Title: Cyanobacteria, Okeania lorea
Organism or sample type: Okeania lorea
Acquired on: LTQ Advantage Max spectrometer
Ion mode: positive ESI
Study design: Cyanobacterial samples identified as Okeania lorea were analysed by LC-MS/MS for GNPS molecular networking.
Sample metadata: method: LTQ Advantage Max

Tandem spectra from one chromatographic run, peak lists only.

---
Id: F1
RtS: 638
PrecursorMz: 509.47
masses: [185.1353, 347.2753, 349.2324, 350.2884, 354.9747, 365.1580, 366.2167, 378.4590, 379.3745, 381.1982, 389.1130, 392.8405, 405.3092, 429.3090, 434.7703, 436.8391, 449.5341, 450.8213, 460.0710, 462.4429, 463.1612, 465.5488, 473.3207, 482.2805, 489.4065, 491.2819, 492.2138, 499.7071]
heights: [11.6, 28.4, 100.0, 23.1, 9.3, 65.0, 19.4, 9.7, 11.9, 12.1, 10.6, 11.9, 10.9, 27.8, 9.8, 7.9, 21.0, 31.6, 10.3, 8.2, 49.5, 16.1, 12.9, 13.8, 10.7, 79.6, 36.5, 22.3]

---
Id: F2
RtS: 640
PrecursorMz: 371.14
masses: [128.9793, 130.9458, 145.0025, 147.0594, 148.9496, 161.1876, 163.0019, 171.0404, 173.0379, 175.1093, 181.1160, 182.9452, 191.0792, 195.1215, 199.1685, 209.1485, 217.1277, 227.0139, 237.2892, 241.0633, 255.0837, 270.7116, 273.1294, 291.2891, 335.1777, 353.2323, 354.9767, 359.1490]
heights: [3.7, 5.9, 14.0, 5.3, 6.1, 5.2, 6.3, 13.5, 11.4, 4.6, 5.1, 4.3, 9.4, 6.3, 4.3, 8.1, 7.0, 8.8, 9.2, 4.8, 28.9, 7.1, 74.3, 100.0, 11.6, 28.1, 15.0, 4.1]

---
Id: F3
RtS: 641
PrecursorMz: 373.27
masses: [130.9668, 145.1383, 147.0442, 149.1263, 159.0386, 161.1251, 163.0259, 169.0380, 171.1399, 173.0318, 180.9375, 191.0372, 193.0258, 199.1483, 207.1413, 208.8915, 213.1495, 217.1183, 219.1509, 227.1526, 237.2074, 255.2725, 273.2068, 291.1753, 293.2532, 311.0826, 337.2586, 355.1380]
heights: [4.6, 13.1, 9.5, 7.1, 8.5, 11.2, 12.1, 5.1, 13.9, 11.6, 4.0, 11.4, 5.7, 4.8, 5.5, 12.7, 5.8, 7.7, 4.2, 6.8, 13.4, 18.2, 100.0, 96.0, 4.2, 4.1, 10.2, 32.3]

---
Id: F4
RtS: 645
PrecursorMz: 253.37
masses: [78.0247, 80.9001, 111.0709, 125.1605, 142.9657, 146.9298, 151.0733, 160.8141, 173.0128, 175.0115, 184.0341, 184.9042, 188.8782, 193.0095, 197.1079, 207.1913, 208.2365, 209.9334, 210.9698, 215.2064, 224.0862, 225.1327, 226.2418, 233.1336, 235.1293, 241.2866]
heights: [2.8, 4.6, 2.3, 4.9, 6.5, 3.4, 2.2, 9.0, 5.4, 11.2, 2.7, 14.7, 4.4, 5.9, 24.4, 4.3, 7.2, 4.2, 12.7, 5.3, 11.0, 17.2, 10.2, 6.8, 100.0, 31.6]

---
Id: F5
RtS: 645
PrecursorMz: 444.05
masses: [242.9857, 280.0935, 300.7314, 307.2442, 313.3067, 321.1576, 328.7227, 331.2890, 349.0757, 372.7863, 381.1547, 398.7907, 400.4294, 405.3796, 406.1927, 407.2914, 408.3600, 412.3491, 415.1805, 415.8498, 421.2996, 424.4293, 425.2776, 426.2764, 429.0875, 434.9765, 435.8903, 442.0101]
heights: [14.9, 13.5, 12.2, 31.9, 12.7, 13.5, 14.7, 13.4, 10.4, 11.0, 15.6, 16.8, 12.0, 100.0, 24.2, 89.5, 24.1, 11.9, 24.2, 11.6, 11.3, 18.8, 63.2, 46.7, 12.6, 51.8, 33.2, 19.8]

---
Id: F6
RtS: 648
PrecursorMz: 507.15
masses: [309.2644, 321.0723, 387.1999, 388.3788, 389.3602, 390.8152, 406.3081, 417.3144, 423.6914, 426.2359, 427.3369, 435.3239, 445.3379, 447.2585, 449.9378, 451.4001, 461.1935, 462.4002, 463.2186, 469.0791, 471.0760, 475.1757, 478.5432, 483.6581, 488.1895, 489.3629, 490.4356, 498.2778]
heights: [9.1, 14.0, 9.0, 9.5, 32.4, 8.6, 8.7, 10.8, 11.8, 9.7, 9.8, 9.2, 12.8, 16.3, 8.6, 9.7, 27.5, 10.2, 13.9, 53.4, 98.1, 21.7, 19.6, 10.5, 43.5, 100.0, 19.7, 10.1]

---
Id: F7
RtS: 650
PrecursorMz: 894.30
masses: [389.3967, 465.2688, 469.0025, 469.8332, 514.8965, 533.1685, 568.3478, 569.2280, 586.2396, 587.3064, 601.2366, 604.3031, 746.6823, 747.5325, 748.4454, 765.3396, 813.1013, 814.6980, 857.1327, 858.2625, 875.4622, 876.5149]
heights: [4.9, 4.1, 12.5, 3.2, 3.5, 2.6, 3.0, 2.3, 21.2, 3.8, 3.3, 12.4, 4.8, 18.1, 100.0, 75.5, 3.3, 2.5, 4.2, 2.6, 2.2, 7.4]

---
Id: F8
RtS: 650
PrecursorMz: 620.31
masses: [223.2291, 283.1022, 291.0602, 311.2416, 319.2436, 334.1437, 364.4511, 402.0926, 447.1836, 454.7907, 460.0197, 463.1923, 473.3397, 491.1443, 561.5342, 566.3242, 576.1355, 584.3523, 589.0884, 601.0939, 602.1072]
heights: [2.5, 2.6, 6.1, 2.1, 3.4, 23.9, 2.3, 3.5, 3.7, 3.5, 3.3, 4.6, 78.9, 100.0, 3.1, 2.1, 2.6, 4.0, 2.6, 3.1, 9.4]

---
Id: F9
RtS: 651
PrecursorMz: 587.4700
masses: [275.1538, 277.0085, 278.1842, 333.1431, 335.2345, 425.3369, 431.4281, 469.0693, 471.1671, 489.3367, 490.4871, 495.2763, 496.5716, 517.3558, 518.3929, 551.0966, 568.0471, 569.2905, 570.3264]
heights: [50.9, 100.0, 8.4, 4.8, 5.3, 3.1, 3.9, 4.9, 3.9, 33.5, 6.9, 20.7, 4.3, 38.6, 9.8, 3.8, 2.1, 18.7, 3.6]

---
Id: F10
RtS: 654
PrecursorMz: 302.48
masses: [244.1387, 253.1593, 258.2432, 259.2113, 267.0315, 275.2728, 293.0796, 293.7844]
heights: [2.1, 33.8, 2.0, 3.2, 3.4, 4.9, 100.0, 20.8]

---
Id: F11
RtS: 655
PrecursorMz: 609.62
masses: [229.0935, 257.0628, 275.3222, 277.1237, 285.0226, 286.1224, 287.2615, 299.1335, 300.6924, 337.0457, 355.1948, 357.2936, 358.2452, 373.3484, 415.3225, 445.2880, 511.2918, 512.4575, 517.2587, 518.2838, 539.2836, 540.2598, 541.2106, 573.1899, 591.3146, 592.2939]
heights: [3.4, 4.2, 9.4, 9.1, 7.1, 2.2, 4.5, 10.9, 2.2, 2.5, 17.2, 100.0, 18.3, 12.7, 4.6, 2.5, 42.4, 8.5, 10.4, 2.1, 14.0, 6.0, 2.0, 2.9, 37.8, 9.3]

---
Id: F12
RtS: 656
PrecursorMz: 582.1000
masses: [346.3352, 381.0907, 389.6942, 403.3457, 410.3400, 411.3843, 419.8253, 434.1471, 451.1829, 454.4051, 455.4013, 458.6846, 467.3506, 480.5175, 519.3572, 536.1699, 537.5004, 544.8436, 546.0551, 547.9675, 549.6656, 552.7717, 556.3073, 560.7683, 563.4956, 564.4259, 572.7142, 573.5214]
heights: [10.1, 11.5, 10.2, 13.2, 21.5, 11.7, 11.6, 12.6, 13.5, 28.6, 18.0, 19.7, 9.7, 17.2, 16.1, 10.9, 15.8, 17.2, 18.2, 17.8, 29.3, 15.4, 11.0, 11.7, 100.0, 31.7, 22.4, 15.3]
